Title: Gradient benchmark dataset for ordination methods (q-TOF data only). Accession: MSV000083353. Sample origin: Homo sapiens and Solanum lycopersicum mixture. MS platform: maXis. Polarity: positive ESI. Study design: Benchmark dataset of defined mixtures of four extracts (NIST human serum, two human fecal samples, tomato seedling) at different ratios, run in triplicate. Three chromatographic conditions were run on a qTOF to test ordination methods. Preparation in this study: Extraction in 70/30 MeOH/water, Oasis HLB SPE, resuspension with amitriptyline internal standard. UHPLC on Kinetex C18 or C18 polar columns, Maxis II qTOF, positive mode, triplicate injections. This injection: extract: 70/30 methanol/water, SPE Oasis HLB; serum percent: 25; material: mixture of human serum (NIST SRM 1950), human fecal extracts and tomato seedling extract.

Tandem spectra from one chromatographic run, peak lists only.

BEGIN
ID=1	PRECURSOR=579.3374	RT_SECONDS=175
165.050:5 284.155:5 297.160:11 298.164:11 299.136:6
299.174:24 300.181:26 304.116:12 316.120:9 317.120:4
329.184:6 394.211:10 408.224:7 409.237:5 422.245:100
423.249:88 424.256:58 425.258:13 436.178:49 437.175:9
454.185:18 455.184:4 547.327:28 548.331:17 549.339:18
550.351:4 561.264:10 562.258:5 577.329:6
END

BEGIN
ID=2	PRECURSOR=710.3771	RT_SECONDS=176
93.068:10 110.071:6 180.097:5 185.075:7 197.098:6
205.051:8 207.101:6 253.097:6 261.086:7 265.155:5
293.133:21 294.136:9 315.136:5 325.114:5 328.174:6
339.078:6 357.140:7 397.206:5 458.263:8 459.220:18
460.218:17 461.214:6 511.276:7 583.354:10 584.291:9
584.354:6 585.308:100 586.312:29 658.293:6 708.367:16
708.435:26
END

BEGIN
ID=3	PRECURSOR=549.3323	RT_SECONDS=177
166.086:5 299.175:31 300.181:15 301.190:100 302.194:20
424.259:95 425.262:28 426.274:78 427.277:23
END

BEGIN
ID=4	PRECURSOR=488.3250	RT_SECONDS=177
123.042:6 135.078:11 135.114:9 145.103:8 147.079:7
156.100:7 161.130:47 162.132:7 164.105:9 165.091:16
173.133:7 209.076:6 213.167:6 255.209:50 271.204:52
272.210:13 273.220:79 274.223:13 381.278:16 383.294:29
384.296:7 395.288:6 401.298:6 410.306:8 412.318:38
413.323:20 428.320:27 429.317:9 430.261:6 430.332:100
431.333:14 443.314:7 470.325:10 472.340:44 473.346:18
488.331:13
END

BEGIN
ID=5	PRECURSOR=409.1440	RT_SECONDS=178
142.064:7 149.013:8 165.009:30 167.006:8 170.059:39
176.033:13 178.041:16 202.086:9 206.036:100 207.040:12
208.037:26 208.060:91 209.063:9 213.078:8 220.052:71
221.055:8 222.049:19 232.051:16 238.062:61 239.066:7
240.060:16 248.047:26 250.045:8 260.047:25 262.045:7
288.042:16 294.088:32 295.104:7 296.086:9 303.089:12
306.053:10 334.083:53 335.086:9 336.081:14 377.125:27
379.123:8
END

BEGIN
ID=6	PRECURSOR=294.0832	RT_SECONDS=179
115.051:5 116.059:8 140.048:10 149.014:71 150.016:7
151.012:21 156.081:5 157.053:5 157.089:5 162.056:4
164.030:5 170.058:6 177.011:12 184.076:13 185.081:10
192.021:4 192.057:11 212.074:5 213.080:6 220.052:100
221.056:12 222.048:27 248.046:11
END

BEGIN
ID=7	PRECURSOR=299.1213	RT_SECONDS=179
105.069:11 107.048:100 108.050:5 117.070:6 131.041:5
133.064:65 134.068:10 144.057:8 145.064:42 149.058:10
152.013:5 155.054:5 159.080:9 203.109:5 206.070:4
220.084:7 234.106:4 235.115:5 245.098:10
END

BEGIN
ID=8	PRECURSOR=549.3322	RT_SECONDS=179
299.175:54 300.183:100 301.186:22 424.259:12 425.266:19
426.271:6
END

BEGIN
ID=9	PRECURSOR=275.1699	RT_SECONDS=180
110.058:42 120.079:7 122.095:9 124.073:12 125.083:15
126.091:13 136.075:55 136.108:6 164.070:32 165.073:8
166.084:9 178.086:11 180.098:11 195.102:7 197.108:29
198.114:39 199.118:12 209.119:13 210.089:6 210.117:7
211.122:36 212.131:26 213.138:11 223.129:7 225.138:100
226.144:55 227.154:70 228.160:10 238.158:9 239.154:44
240.160:46 241.170:91 242.171:27 255.182:10 269.130:7
271.143:24
END

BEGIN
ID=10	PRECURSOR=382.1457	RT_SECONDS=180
182.049:100 183.054:9 184.047:5 194.050:26 250.113:43
251.113:6
END

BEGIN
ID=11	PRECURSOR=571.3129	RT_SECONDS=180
148.071:9 180.105:4 227.149:4 269.168:5 277.164:6
299.137:30 299.176:33 300.183:100 301.189:11 315.168:5
321.158:38 322.164:45 323.173:28 402.253:11 424.259:15
425.262:21 426.273:5 435.245:4 446.241:31 447.246:23
448.255:29 449.260:8 464.215:9 466.160:5 466.233:66
467.235:24 468.236:6 549.342:24 550.354:11
END

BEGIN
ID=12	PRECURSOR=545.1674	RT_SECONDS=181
299.174:62 300.182:100 389.101:8 424.255:10 425.267:11
509.158:8 545.175:4
END

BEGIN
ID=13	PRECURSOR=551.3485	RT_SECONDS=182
299.175:14 300.182:31 301.190:62 302.193:11 425.265:5
426.275:100 427.278:29 549.344:6
END

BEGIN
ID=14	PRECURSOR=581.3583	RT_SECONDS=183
245.165:5 257.164:12 258.169:4 285.156:7 299.175:24
300.182:52 301.189:9 303.166:4 329.186:6 394.210:13
422.246:39 423.251:36 424.261:100 425.261:27 426.265:5
547.329:12 549.344:56 550.346:16
END

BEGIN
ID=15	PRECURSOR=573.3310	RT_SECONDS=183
130.098:5 148.073:15 150.090:5 166.061:8 168.101:8
180.092:6 181.088:7 195.957:6 202.084:13 209.079:6
225.030:5 227.077:7 269.163:9 274.234:6 281.164:7
282.164:6 295.170:6 299.136:13 300.187:7 301.190:7
321.155:9 323.171:73 324.167:23 357.092:6 361.101:8
374.065:5 404.267:8 422.143:6 426.275:7 447.250:7
448.256:100 449.255:26 460.161:5 467.230:6 529.352:13
571.319:7
END

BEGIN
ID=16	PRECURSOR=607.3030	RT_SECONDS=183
166.085:6 168.101:17 180.102:13 275.175:5 287.142:4
289.153:4 293.186:10 299.139:23 301.153:23 302.163:5
305.149:6 315.050:100 316.052:21 323.170:7 333.186:6
346.191:9 348.206:18 392.198:10 393.203:6 405.199:7
406.211:15 421.235:13 422.245:5 447.222:6 448.255:23
462.199:5 464.219:63 465.221:66 466.231:21 480.130:18
481.139:8 571.293:6 573.339:14 574.336:5 589.298:22
590.303:10
END

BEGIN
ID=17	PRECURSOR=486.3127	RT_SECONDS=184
121.063:6 161.132:16 165.091:6 255.210:22 273.221:53
383.293:34 412.320:36 430.331:100 472.341:14
END

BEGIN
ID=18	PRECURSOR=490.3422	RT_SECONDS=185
121.063:7 161.096:6 161.132:20 165.091:5 178.122:5
255.210:21 256.214:4 273.221:56 274.224:11 383.294:31
384.298:9 412.320:34 413.322:10 430.331:100 431.334:29
472.342:15 473.345:5
END

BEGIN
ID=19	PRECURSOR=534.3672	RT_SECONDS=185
121.063:5 147.116:4 161.095:5 161.131:8 165.089:5
178.122:6 255.207:6 281.227:13 299.236:34 300.239:7
317.247:19 318.249:6 427.321:23 428.324:9 456.347:28
457.351:9 474.357:100 475.361:31 476.363:5 516.369:17
517.374:5
END

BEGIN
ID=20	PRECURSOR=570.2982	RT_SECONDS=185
121.064:4 161.130:8 164.107:4 178.120:6 196.132:6
255.210:11 256.220:4 273.221:52 274.226:8 278.189:9
383.291:28 384.295:13 412.321:27 413.320:10 430.332:100
431.332:30 432.338:4 472.343:12 473.342:5 490.352:50
491.357:18 510.288:26 511.291:5 552.304:6 570.301:9
END

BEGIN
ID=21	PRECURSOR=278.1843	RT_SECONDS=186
91.053:22 103.053:5 105.069:37 115.053:11 117.068:41
118.072:4 128.061:4 129.068:16 141.068:8 153.069:5
155.085:27 178.077:34 179.084:37 180.087:5 190.077:8
191.085:100 192.089:27 193.100:17 202.078:5 203.085:37
204.093:36 205.100:58 206.103:8 217.101:14 218.109:69
219.111:12 231.117:5 233.132:58 234.135:12
END

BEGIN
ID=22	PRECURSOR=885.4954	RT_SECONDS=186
155.066:7 180.102:18 188.081:6 201.110:6 227.100:8
274.096:11 340.126:7 343.166:43 344.171:16 419.143:7
456.250:10 457.254:7 466.234:6 468.182:7 468.247:68
469.248:21 470.257:11 491.352:6 581.335:16 582.341:11
591.301:9 591.330:10 593.335:100 594.338:31 633.338:8
634.327:6 635.331:10 659.077:6 699.786:6 759.421:7
760.431:50 761.436:18 762.432:16 882.493:6 883.333:7
883.485:17
END

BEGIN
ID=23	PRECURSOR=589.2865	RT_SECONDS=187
297.123:47 298.124:15 299.137:21 344.172:7 360.210:5
404.196:7 406.205:4 420.227:8 421.235:6 422.247:7
462.203:15 463.206:8 464.218:100 465.222:30 466.234:54
467.237:10 558.014:5
END

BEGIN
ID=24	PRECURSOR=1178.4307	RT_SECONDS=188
120.080:7 121.028:13 126.053:24 138.055:8 141.053:17
143.070:7 144.064:15 145.045:7 155.070:47 159.068:10
161.078:7 167.035:10 168.066:9 171.078:7 171.111:11
186.076:37 187.101:7 189.086:11 191.092:11 197.046:7
199.097:7 201.090:8 204.085:55 205.087:13 213.113:7
217.079:21 217.102:11 249.127:14 256.080:9 274.091:100
275.098:12 288.117:16 292.101:30 293.183:8 366.133:10
369.163:7
END

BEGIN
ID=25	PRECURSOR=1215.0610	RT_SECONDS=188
101.057:8 126.053:10 138.058:18 141.055:6 144.063:8
155.070:44 159.067:9 167.066:7 168.063:7 172.058:6
173.080:17 179.038:7 180.103:6 186.074:20 189.084:10
196.055:8 197.042:12 199.096:6 201.086:7 204.053:7
204.089:38 205.087:8 213.113:14 217.085:17 229.114:6
249.128:7 256.078:10 274.092:100 275.096:20 281.090:7
288.117:8 292.103:42 329.153:6 366.133:6 417.171:7
1097.613:6
END

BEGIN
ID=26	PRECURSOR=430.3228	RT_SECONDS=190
112.074:17 161.130:7 255.209:5 271.206:8 412.321:100
413.325:30 414.337:13
END

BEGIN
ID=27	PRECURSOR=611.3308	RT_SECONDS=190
108.079:9 150.090:39 151.093:4 166.088:9 168.101:100
169.104:11 180.100:11 233.166:5 275.176:43 276.179:8
287.137:5 293.185:58 294.190:13
END

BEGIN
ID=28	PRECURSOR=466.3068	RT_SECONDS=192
107.083:9 133.099:12 145.101:10 147.113:11 157.100:12
158.079:28 159.116:20 171.119:9 175.148:8 183.114:14
185.131:16 198.109:8 199.147:38 201.165:13 209.133:38
210.135:12 211.149:18 213.164:42 215.178:8 225.162:14
227.141:40 227.177:24 228.151:8 229.158:17 239.181:9
241.197:12 243.177:13 281.190:8 293.222:9 295.242:15
319.241:39 320.243:16 337.252:100 338.257:23 412.285:87
413.289:19
END

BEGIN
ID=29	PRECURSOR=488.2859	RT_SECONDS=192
121.061:5 128.071:4 133.101:6 145.104:5 147.114:7
156.103:8 159.116:7 161.093:13 161.131:24 164.107:4
165.089:10 173.136:5 178.123:13 185.131:4 189.161:5
215.178:5 229.087:6 255.211:26 269.191:5 271.208:10
272.204:6 273.221:55 274.221:14 361.168:6 383.294:29
384.298:10 394.311:5 401.304:5 412.319:37 413.327:9
427.302:8 428.321:7 429.320:6 430.330:100 431.332:27
472.343:21
END

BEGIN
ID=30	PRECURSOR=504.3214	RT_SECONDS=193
100.041:5 114.053:6 119.084:5 123.117:5 135.113:6
145.100:6 159.119:6 161.130:33 162.135:4 163.080:5
170.080:15 171.119:5 179.071:13 187.150:6 192.106:6
193.088:8 196.095:6 197.106:5 199.120:4 201.161:5
210.114:10 215.178:6 255.210:43 256.212:6 273.220:100
274.223:18 283.249:5 345.286:5 415.282:8 426.302:10
444.263:6 444.311:55 445.315:12 486.324:6 487.324:7
504.326:10
END

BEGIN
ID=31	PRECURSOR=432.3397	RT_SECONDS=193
112.076:7 140.101:4 161.128:7 162.128:9 255.210:10
271.209:9 273.223:11 412.317:22 413.322:10 414.279:5
414.336:100 415.337:23 430.333:12
END

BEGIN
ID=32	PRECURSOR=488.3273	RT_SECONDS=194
121.063:12 123.080:4 149.132:4 156.099:6 159.115:4
161.097:8 161.131:35 165.090:10 178.123:7 253.196:7
255.209:4 271.205:81 272.208:20 273.220:14 381.277:38
382.280:12 383.293:5 399.292:5 410.305:40 411.304:13
412.319:6 428.315:100 429.320:27 430.330:18 470.324:13
471.329:7
END

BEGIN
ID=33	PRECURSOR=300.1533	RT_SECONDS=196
103.051:6 115.055:4 131.047:10 138.091:9 141.068:73
142.073:16 147.040:5 148.050:5 149.058:7 152.102:5
161.136:4 164.105:5 169.064:100 170.069:12 173.058:5
187.072:30 197.063:16 198.061:11 215.068:27 241.083:4
243.145:5 286.144:5
END

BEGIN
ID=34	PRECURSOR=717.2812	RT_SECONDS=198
84.077:39 107.050:25 109.064:29 120.079:27 129.101:23
131.070:23 180.101:74 182.107:23 216.094:28 225.140:92
226.146:47 249.018:24 265.166:26 269.154:23 284.175:24
293.188:25 315.175:28 341.101:25 342.092:23 365.189:24
389.206:40 390.210:28 402.220:36 405.105:23 433.139:25
520.633:27 580.265:100 581.277:61 593.308:36 594.305:24
600.252:25 658.841:24 700.269:31 714.245:25 715.293:38
715.398:23
END

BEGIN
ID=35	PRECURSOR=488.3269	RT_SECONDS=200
121.063:8 161.096:8 161.132:26 165.090:6 178.122:5
253.195:6 255.210:5 271.205:77 272.209:15 273.220:8
381.279:33 382.281:9 383.293:5 410.305:39 411.308:11
412.317:5 428.315:100 429.319:28 430.328:14 470.325:13
471.330:4
END

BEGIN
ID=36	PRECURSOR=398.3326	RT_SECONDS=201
98.096:50 113.962:39 115.956:100 121.066:40 123.043:27
131.086:42 133.964:77 136.114:31 148.965:28 151.982:29
159.121:45 161.134:57 164.107:27 166.146:37 175.162:29
187.021:29 187.111:29 211.105:35 235.086:28 241.132:30
246.913:30 247.914:30 271.928:30 311.951:50 331.957:50
337.212:45 373.948:29 373.975:42 396.333:52
END

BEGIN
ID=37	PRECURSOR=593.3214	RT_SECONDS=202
168.104:4 180.101:81 181.102:5 299.058:10 300.058:5
301.154:100 302.157:30 303.171:7 330.090:4 345.185:9
466.159:5 467.257:4 470.263:12 593.328:5
END

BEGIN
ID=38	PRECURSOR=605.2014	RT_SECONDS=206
126.090:4 315.050:14 406.093:5 479.124:6 480.129:100
481.132:28
END

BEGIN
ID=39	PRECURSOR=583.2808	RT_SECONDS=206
99.040:5 129.071:6 130.065:9 136.112:5 155.068:7
180.099:10 211.130:6 212.085:6 225.104:7 229.129:6
261.072:6 304.169:7 323.140:9 337.176:7 378.127:10
386.227:10 393.981:5 409.203:7 451.691:6 505.249:7
508.255:6 521.290:28 522.295:8 523.269:71 524.267:30
525.267:6 538.294:6 554.271:6 558.019:12 564.266:7
565.281:63 566.285:28 567.293:6 570.240:6 581.274:12
583.287:100
END

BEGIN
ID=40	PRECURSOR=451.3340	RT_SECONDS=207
86.059:11 91.054:6 109.098:11 143.086:6 145.101:37
147.115:9 151.036:6 157.101:12 159.114:9 161.131:10
163.150:7 171.113:14 173.132:7 185.124:7 197.129:8
201.167:7 209.128:11 211.146:18 213.163:9 214.164:11
223.146:8 225.166:15 226.166:8 239.183:6 241.185:9
251.176:23 258.026:9 269.195:7 271.199:7 286.027:100
287.031:16 288.026:37 318.056:8 379.298:8 397.308:29
415.318:12
END
